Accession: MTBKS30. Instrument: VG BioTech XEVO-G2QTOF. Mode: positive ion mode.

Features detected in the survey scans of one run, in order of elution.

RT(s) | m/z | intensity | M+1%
473 | 190.960 | 1.5e2 | -
473 | 90.506 | 2.9e2 | -
473 | 130.050 | 2.3e2 | -
473 | 113.016 | 2.1e2 | -
473 | 188.958 | 1.5e2 | -
473 | 307.168 | 1.3e2 | -
473 | 140.995 | 1.3e2 | -
473 | 186.985 | 1.2e2 | -
473 | 128.953 | 1.1e2 | -
474 | 224.164 | 4.2e2 | -
474 | 139.987 | 2.9e2 | -
474 | 251.201 | 1.3e2 | -
474 | 223.991 | 1.8e2 | -
474 | 269.212 | 1.8e2 | -
474 | 147.930 | 1.9e2 | -
475 | 511.197 | 3.7e2 | -
475 | 158.962 | 3.2e2 | -
475 | 90.503 | 2.5e2 | -
475 | 111.519 | 1.9e2 | -
475 | 130.052 | 1.8e2 | -
475 | 449.096 | 1.2e2 | -
475 | 279.234 | 1.2e2 | -
475 | 199.169 | 2.1e2 | -
475 | 142.122 | 1.7e2 | -
475 | 158.004 | 1.9e2 | -
475 | 186.980 | 1.8e2 | -
476 | 163.036 | 2.5e2 | -
476 | 130.965 | 1.9e2 | -
476 | 269.218 | 1.4e2 | -
476 | 251.205 | 2.2e2 | -
476 | 213.186 | 1.7e2 | -
476 | 154.989 | 1.5e2 | -
476 | 141.982 | 1.6e2 | -
478 | 449.110 | 1.8e2 | -
478 | 156.990 | 2.2e2 | -
478 | 511.187 | 1.4e2 | -
478 | 186.977 | 1.7e2 | -
478 | 186.990 | 1.1e2 | -
479 | 91.505 | 1.6e2 | -
479 | 184.991 | 1.5e2 | -
